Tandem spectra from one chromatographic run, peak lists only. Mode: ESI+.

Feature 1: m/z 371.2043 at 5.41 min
| m/z | rel. int. |
|---|---|
| 105.0686 | 6 |
| 123.1171 | 11 |
| 133.0858 | 7 |
| 135.1118 | 6 |
| 178.0425 | 7 |
| 193.1200 | 6 |
| 215.1750 | 6 |
| 264.1362 | 6 |
| 295.2314 | 7 |
| 311.1729 | 10 |
| 313.2139 | 8 |
| 325.2095 | 6 |
| 327.1965 | 4 |
| 328.1844 | 5 |
| 329.2073 | 6 |
| 330.2064 | 5 |
| 341.1362 | 8 |
| 366.8606 | 10 |
| 369.1461 | 5 |
| 369.1948 | 6 |
| 369.2718 | 5 |
| 371.2030 | 100 |

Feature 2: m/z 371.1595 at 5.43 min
| m/z | rel. int. |
|---|---|
| 124.0976 | 12 |
| 165.0947 | 10 |
| 197.1308 | 5 |
| 198.0762 | 7 |
| 228.0832 | 7 |
| 238.9995 | 10 |
| 245.9303 | 5 |
| 281.0721 | 9 |
| 281.8018 | 7 |
| 311.2094 | 7 |
| 328.1948 | 17 |
| 337.2523 | 7 |
| 346.2152 | 11 |
| 358.1503 | 5 |
| 371.1615 | 100 |

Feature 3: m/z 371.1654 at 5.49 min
| m/z | rel. int. |
|---|---|
| 115.0731 | 5 |
| 123.0797 | 7 |
| 149.1315 | 5 |
| 165.0925 | 5 |
| 167.1176 | 6 |
| 209.1150 | 6 |
| 228.9075 | 4 |
| 233.8221 | 5 |
| 238.1138 | 4 |
| 247.9364 | 7 |
| 309.2127 | 6 |
| 336.3173 | 6 |
| 346.2157 | 11 |
| 369.2249 | 4 |
| 369.2492 | 5 |
| 369.2819 | 6 |
| 371.1649 | 100 |

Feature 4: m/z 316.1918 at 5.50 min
| m/z | rel. int. |
|---|---|
| 81.0290 | 3 |
| 84.0810 | 7 |
| 86.1017 | 4 |
| 87.0272 | 3 |
| 97.0602 | 4 |
| 112.0725 | 10 |
| 131.0463 | 4 |
| 133.0646 | 3 |
| 135.0445 | 27 |
| 136.0457 | 6 |
| 140.1007 | 3 |
| 149.0568 | 7 |
| 161.0086 | 5 |
| 168.1367 | 7 |
| 186.0675 | 4 |
| 187.0726 | 5 |
| 189.0980 | 4 |
| 194.1540 | 4 |
| 213.0922 | 3 |
| 231.1033 | 3 |
| 254.2533 | 3 |
| 257.1407 | 3 |
| 286.1668 | 9 |
| 287.0700 | 4 |
| 297.2456 | 4 |
| 301.1095 | 3 |
| 302.0597 | 6 |
| 316.1934 | 100 |

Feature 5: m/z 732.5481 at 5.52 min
| m/z | rel. int. |
|---|---|
| 117.0887 | 11 |
| 118.0928 | 12 |
| 131.0652 | 14 |
| 133.0842 | 19 |
| 217.1060 | 11 |
| 245.1950 | 11 |
| 245.2280 | 10 |
| 248.0218 | 11 |
| 309.2276 | 18 |
| 331.2138 | 13 |
| 349.2750 | 14 |
| 357.1609 | 13 |
| 372.1567 | 11 |
| 385.1841 | 19 |
| 391.1328 | 13 |
| 399.0086 | 10 |
| 472.3557 | 11 |
| 485.1201 | 11 |
| 523.3996 | 14 |
| 594.1180 | 16 |
| 684.2123 | 13 |
| 702.8276 | 11 |
| 715.5189 | 14 |
| 720.9450 | 14 |
| 729.0256 | 14 |
| 729.4323 | 15 |
| 730.4738 | 11 |
| 732.5553 | 100 |

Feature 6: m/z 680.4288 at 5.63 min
| m/z | rel. int. |
|---|---|
| 126.0506 | 6 |
| 133.0858 | 7 |
| 151.1175 | 6 |
| 153.0954 | 6 |
| 173.1330 | 6 |
| 179.1137 | 7 |
| 227.1939 | 5 |
| 257.1095 | 5 |
| 311.1890 | 8 |
| 348.1751 | 6 |
| 442.2246 | 8 |
| 480.3074 | 7 |
| 501.2468 | 7 |
| 508.8041 | 6 |
| 530.3320 | 6 |
| 535.6616 | 7 |
| 581.2114 | 5 |
| 597.2894 | 5 |
| 621.2841 | 6 |
| 621.3272 | 6 |
| 622.2872 | 10 |
| 623.0966 | 6 |
| 639.3591 | 5 |
| 648.3732 | 8 |
| 658.3140 | 5 |
| 677.4290 | 5 |
| 677.6967 | 7 |
| 680.4294 | 100 |

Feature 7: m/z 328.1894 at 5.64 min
| m/z | rel. int. |
|---|---|
| 91.0510 | 11 |
| 95.0843 | 11 |
| 102.0878 | 8 |
| 103.0513 | 13 |
| 131.0485 | 81 |
| 133.0846 | 8 |
| 155.0241 | 6 |
| 156.0441 | 8 |
| 159.0100 | 8 |
| 161.0560 | 37 |
| 164.1427 | 5 |
| 165.1257 | 6 |
| 177.1081 | 6 |
| 185.0278 | 27 |
| 191.1841 | 9 |
| 209.0701 | 6 |
| 229.1206 | 8 |
| 240.9892 | 7 |
| 249.2238 | 11 |
| 252.2674 | 6 |
| 293.2151 | 9 |
| 308.2842 | 5 |
| 328.1928 | 100 |

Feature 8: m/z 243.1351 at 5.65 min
| m/z | rel. int. |
|---|---|
| 85.0993 | 13 |
| 113.1340 | 18 |
| 241.1434 | 8 |
| 243.1368 | 100 |

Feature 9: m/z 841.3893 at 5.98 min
| m/z | rel. int. |
|---|---|
| 109.1021 | 7 |
| 118.0455 | 7 |
| 144.0696 | 7 |
| 167.0868 | 7 |
| 168.0999 | 8 |
| 181.1016 | 9 |
| 194.1046 | 8 |
| 211.1476 | 8 |
| 223.1526 | 7 |
| 256.1751 | 7 |
| 279.2099 | 12 |
| 318.2022 | 8 |
| 339.2256 | 16 |
| 367.2226 | 7 |
| 459.2485 | 7 |
| 503.0050 | 7 |
| 595.6732 | 8 |
| 599.3141 | 8 |
| 611.3116 | 7 |
| 721.3330 | 9 |
| 722.3315 | 13 |
| 779.4104 | 10 |
| 781.3520 | 7 |
| 782.3508 | 8 |
| 783.0774 | 7 |
| 837.5556 | 12 |
| 839.4141 | 26 |
| 841.3866 | 100 |

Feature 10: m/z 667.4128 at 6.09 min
| m/z | rel. int. |
|---|---|
| 87.0430 | 11 |
| 89.0573 | 17 |
| 90.0601 | 15 |
| 131.0667 | 13 |
| 133.0850 | 33 |
| 146.0907 | 10 |
| 165.0928 | 14 |
| 166.0897 | 23 |
| 177.1106 | 38 |
| 210.1104 | 21 |
| 221.1391 | 27 |
| 243.1514 | 21 |
| 257.8188 | 11 |
| 265.1556 | 10 |
| 291.2251 | 21 |
| 314.1733 | 13 |
| 333.2136 | 10 |
| 335.2483 | 14 |
| 366.1411 | 11 |
| 654.0462 | 11 |
| 659.7375 | 14 |
| 660.0919 | 12 |
| 660.4159 | 12 |
| 661.4096 | 17 |
| 662.0593 | 14 |
| 665.4215 | 38 |
| 665.7669 | 19 |
| 667.4114 | 100 |

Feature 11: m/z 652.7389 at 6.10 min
| m/z | rel. int. |
|---|---|
| 85.0992 | 36 |
| 89.0567 | 21 |
| 90.0611 | 22 |
| 133.0843 | 74 |
| 146.0932 | 26 |
| 147.0812 | 21 |
| 155.0968 | 25 |
| 177.1118 | 56 |
| 188.1020 | 24 |
| 210.1179 | 26 |
| 232.1283 | 32 |
| 245.1380 | 19 |
| 247.2052 | 43 |
| 254.1367 | 24 |
| 292.2318 | 21 |
| 320.1863 | 24 |
| 333.2166 | 28 |
| 363.1908 | 22 |
| 393.2166 | 20 |
| 451.2278 | 42 |
| 645.4120 | 25 |
| 646.7388 | 26 |
| 647.0653 | 29 |
| 647.3967 | 21 |
| 649.3268 | 25 |
| 650.7522 | 56 |
| 651.0786 | 43 |
| 652.7361 | 100 |

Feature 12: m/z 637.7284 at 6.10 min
| m/z | rel. int. |
|---|---|
| 85.0996 | 18 |
| 89.0582 | 67 |
| 90.0597 | 13 |
| 95.0451 | 15 |
| 102.0661 | 20 |
| 133.0860 | 100 |
| 147.0774 | 15 |
| 177.1119 | 53 |
| 199.1219 | 17 |
| 212.1300 | 11 |
| 221.1379 | 29 |
| 227.2038 | 13 |
| 232.1382 | 13 |
| 247.2095 | 15 |
| 254.1401 | 12 |
| 271.1508 | 14 |
| 291.2280 | 16 |
| 308.7262 | 15 |
| 347.2184 | 11 |
| 363.1934 | 13 |
| 451.2342 | 21 |
| 579.3237 | 11 |
| 632.0662 | 25 |
| 632.3832 | 14 |
| 632.7098 | 13 |
| 635.3784 | 20 |
| 636.0640 | 17 |
| 637.7244 | 69 |

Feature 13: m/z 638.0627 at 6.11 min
| m/z | rel. int. |
|---|---|
| 89.0593 | 68 |
| 121.0647 | 10 |
| 124.0813 | 15 |
| 127.1467 | 22 |
| 133.0851 | 41 |
| 155.0981 | 10 |
| 165.0894 | 26 |
| 166.0928 | 16 |
| 177.1127 | 37 |
| 188.1025 | 20 |
| 191.1053 | 16 |
| 221.1398 | 11 |
| 247.2010 | 29 |
| 276.1557 | 18 |
| 291.2316 | 21 |
| 309.1930 | 10 |
| 314.1720 | 9 |
| 353.2032 | 17 |
| 377.2327 | 10 |
| 451.2268 | 12 |
| 452.2403 | 14 |
| 588.6814 | 11 |
| 630.3940 | 10 |
| 632.0485 | 41 |
| 635.4001 | 15 |
| 636.0841 | 33 |
| 636.4072 | 26 |
| 638.0618 | 100 |

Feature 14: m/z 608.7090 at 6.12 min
| m/z | rel. int. |
|---|---|
| 85.1000 | 29 |
| 89.0586 | 75 |
| 121.0661 | 20 |
| 124.0784 | 24 |
| 133.0842 | 100 |
| 144.0737 | 27 |
| 166.0894 | 20 |
| 177.1129 | 92 |
| 188.1009 | 29 |
| 221.1362 | 23 |
| 229.1940 | 20 |
| 232.1317 | 44 |
| 243.1512 | 18 |
| 247.2069 | 26 |
| 279.8227 | 22 |
| 289.1916 | 19 |
| 291.2328 | 36 |
| 311.2086 | 19 |
| 333.2157 | 29 |
| 377.2474 | 25 |
| 407.2075 | 22 |
| 451.2311 | 24 |
| 495.2604 | 23 |
| 601.0447 | 34 |
| 603.0335 | 27 |
| 606.7222 | 33 |
| 607.0458 | 34 |
| 608.7081 | 96 |

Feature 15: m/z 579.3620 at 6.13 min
| m/z | rel. int. |
|---|---|
| 85.0984 | 28 |
| 87.0436 | 20 |
| 89.0577 | 90 |
| 121.0634 | 41 |
| 133.0874 | 100 |
| 144.0767 | 23 |
| 147.0823 | 20 |
| 155.1004 | 31 |
| 166.0925 | 15 |
| 177.1134 | 46 |
| 188.1071 | 19 |
| 209.1173 | 20 |
| 210.1158 | 36 |
| 221.1305 | 15 |
| 232.1305 | 37 |
| 243.1519 | 17 |
| 254.1403 | 19 |
| 279.8340 | 16 |
| 291.2350 | 15 |
| 311.2028 | 21 |
| 333.7150 | 29 |
| 407.2030 | 49 |
| 451.2426 | 15 |
| 495.2572 | 37 |
| 572.0287 | 15 |
| 573.6841 | 22 |
| 577.3655 | 32 |
| 579.3623 | 40 |

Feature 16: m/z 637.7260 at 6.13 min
| m/z | rel. int. |
|---|---|
| 87.0401 | 20 |
| 89.0579 | 44 |
| 121.0616 | 30 |
| 133.0849 | 100 |
| 143.0844 | 19 |
| 165.0929 | 18 |
| 175.1015 | 18 |
| 177.1106 | 42 |
| 188.1037 | 20 |
| 199.1280 | 20 |
| 210.1208 | 33 |
| 218.1261 | 17 |
| 221.1400 | 46 |
| 247.2075 | 37 |
| 254.1435 | 28 |
| 311.2020 | 18 |
| 355.2349 | 21 |
| 377.2400 | 23 |
| 406.1641 | 18 |
| 407.2162 | 29 |
| 419.2154 | 22 |
| 451.2418 | 36 |
| 630.3978 | 23 |
| 632.0552 | 52 |
| 632.7156 | 25 |
| 633.0655 | 17 |
| 635.8545 | 21 |
| 637.7319 | 89 |

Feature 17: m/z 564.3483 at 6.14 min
| m/z | rel. int. |
|---|---|
| 85.1000 | 84 |
| 87.0416 | 23 |
| 89.0583 | 100 |
| 121.0613 | 18 |
| 127.1488 | 26 |
| 133.0853 | 79 |
| 144.0772 | 41 |
| 155.0999 | 20 |
| 165.0910 | 18 |
| 166.0899 | 40 |
| 168.1094 | 17 |
| 177.1118 | 50 |
| 188.0992 | 35 |
| 199.1256 | 24 |
| 210.1157 | 33 |
| 221.1410 | 22 |
| 232.1284 | 23 |
| 243.1515 | 21 |
| 247.2058 | 27 |
| 311.2036 | 26 |
| 315.8775 | 15 |
| 363.1736 | 16 |
| 375.1989 | 20 |
| 407.2097 | 29 |
| 408.2177 | 14 |
| 451.2322 | 29 |
| 558.6855 | 30 |
| 564.3484 | 59 |

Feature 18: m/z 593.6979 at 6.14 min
| m/z | rel. int. |
|---|---|
| 85.0997 | 23 |
| 89.0584 | 100 |
| 117.0899 | 24 |
| 121.0624 | 28 |
| 124.0806 | 30 |
| 133.0878 | 55 |
| 134.0873 | 14 |
| 144.0778 | 15 |
| 148.0813 | 13 |
| 155.0989 | 14 |
| 166.0929 | 14 |
| 177.1143 | 39 |
| 188.1031 | 20 |
| 210.1168 | 25 |
| 221.1364 | 19 |
| 232.1261 | 21 |
| 289.1874 | 16 |
| 291.2394 | 24 |
| 355.2302 | 21 |
| 407.2092 | 20 |
| 451.2162 | 15 |
| 569.3243 | 17 |
| 586.7037 | 14 |
| 588.3621 | 27 |
| 588.6884 | 18 |
| 591.4023 | 20 |
| 592.0405 | 14 |
| 593.7022 | 46 |

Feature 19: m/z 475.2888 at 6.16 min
| m/z | rel. int. |
|---|---|
| 89.0565 | 3 |
| 133.0867 | 9 |
| 177.1072 | 7 |
| 188.1095 | 3 |
| 210.1198 | 4 |
| 227.2005 | 60 |
| 228.2092 | 9 |
| 464.7981 | 4 |
| 475.2901 | 100 |

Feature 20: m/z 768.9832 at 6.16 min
| m/z | rel. int. |
|---|---|
| 87.0419 | 17 |
| 89.0576 | 37 |
| 102.0648 | 7 |
| 117.0880 | 11 |
| 121.0638 | 12 |
| 124.0798 | 10 |
| 133.0842 | 37 |
| 166.0955 | 14 |
| 175.0945 | 7 |
| 177.1101 | 36 |
| 221.1411 | 8 |
| 227.2005 | 92 |
| 247.2021 | 9 |
| 248.2062 | 7 |
| 265.1662 | 14 |
| 276.1525 | 7 |
| 291.2282 | 14 |
| 359.2798 | 8 |
| 451.2247 | 14 |
| 495.2563 | 7 |
| 551.3063 | 8 |
| 728.8932 | 7 |
| 758.0006 | 13 |
| 760.4709 | 15 |
| 760.9697 | 7 |
| 766.5145 | 66 |
| 767.0073 | 53 |
| 768.9856 | 100 |

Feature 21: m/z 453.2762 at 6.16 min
| m/z | rel. int. |
|---|---|
| 89.0577 | 9 |
| 95.0834 | 4 |
| 102.0689 | 3 |
| 133.0850 | 10 |
| 177.1127 | 8 |
| 183.1724 | 6 |
| 227.2004 | 58 |
| 228.2051 | 7 |
| 450.2694 | 4 |
| 450.7554 | 2 |
| 451.2446 | 2 |
| 453.2752 | 100 |

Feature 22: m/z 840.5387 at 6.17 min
| m/z | rel. int. |
|---|---|
| 133.0844 | 2 |
| 227.2022 | 3 |
| 228.2051 | 3 |
| 639.3575 | 2 |
| 836.5832 | 3 |
| 837.5037 | 4 |
| 838.0024 | 7 |
| 838.5055 | 2 |
| 839.0025 | 2 |
| 840.5385 | 100 |

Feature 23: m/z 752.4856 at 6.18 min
| m/z | rel. int. |
|---|---|
| 89.0578 | 1 |
| 133.0854 | 2 |
| 551.3065 | 3 |
| 749.4516 | 10 |
| 749.9509 | 7 |
| 750.4530 | 5 |
| 752.4855 | 100 |

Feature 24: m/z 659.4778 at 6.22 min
| m/z | rel. int. |
|---|---|
| 89.0585 | 6 |
| 133.0853 | 6 |
| 227.2009 | 100 |
| 228.2042 | 14 |
| 641.4484 | 13 |
| 642.4521 | 4 |
| 659.4780 | 20 |

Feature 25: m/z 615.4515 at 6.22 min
| m/z | rel. int. |
|---|---|
| 89.0589 | 4 |
| 133.0853 | 5 |
| 227.2007 | 100 |
| 228.2045 | 15 |
| 597.4230 | 13 |
| 598.4239 | 5 |
| 615.4514 | 15 |

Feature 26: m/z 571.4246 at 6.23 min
| m/z | rel. int. |
|---|---|
| 89.0581 | 4 |
| 133.0852 | 5 |
| 227.2007 | 100 |
| 228.2041 | 14 |
| 553.3948 | 16 |
| 554.3974 | 5 |
| 571.4250 | 11 |

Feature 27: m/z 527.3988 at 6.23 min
| m/z | rel. int. |
|---|---|
| 227.2013 | 100 |
| 228.2041 | 15 |
| 509.3684 | 15 |
| 510.3717 | 5 |
| 527.3971 | 6 |

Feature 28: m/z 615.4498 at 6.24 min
| m/z | rel. int. |
|---|---|
| 133.0850 | 5 |
| 227.2009 | 100 |
| 228.2040 | 17 |
| 597.4208 | 15 |
| 598.4235 | 4 |
| 615.4512 | 16 |

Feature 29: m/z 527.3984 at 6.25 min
| m/z | rel. int. |
|---|---|
| 227.2007 | 100 |
| 228.2046 | 14 |
| 509.3691 | 18 |
| 510.3725 | 5 |
| 527.3994 | 5 |

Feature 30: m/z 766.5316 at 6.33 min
| m/z | rel. int. |
|---|---|
| 85.0998 | 8 |
| 89.0574 | 32 |
| 121.0648 | 8 |
| 127.0663 | 8 |
| 131.0681 | 7 |
| 133.0831 | 30 |
| 147.0782 | 7 |
| 167.1105 | 7 |
| 177.1136 | 9 |
| 216.1772 | 9 |
| 247.1973 | 9 |
| 254.1489 | 8 |
| 287.1985 | 7 |
| 291.2256 | 11 |
| 335.2797 | 7 |
| 391.1914 | 12 |
| 419.2260 | 15 |
| 445.7402 | 9 |
| 685.3733 | 9 |
| 689.5239 | 8 |
| 706.3976 | 7 |
| 711.9922 | 10 |
| 748.4545 | 10 |
| 750.5185 | 8 |
| 762.5218 | 8 |
| 763.4424 | 18 |
| 764.4399 | 15 |
| 766.5381 | 100 |

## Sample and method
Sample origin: Homo sapiens
MS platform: maXis impact HD
Preparation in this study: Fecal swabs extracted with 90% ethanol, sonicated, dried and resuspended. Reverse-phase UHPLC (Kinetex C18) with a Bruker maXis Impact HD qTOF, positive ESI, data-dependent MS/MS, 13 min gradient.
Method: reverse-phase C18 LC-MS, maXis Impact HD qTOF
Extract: 90% ethanol-water
Material: stool (fecal swab)
Dataset: American Gut Phase 1 - Metabolomics
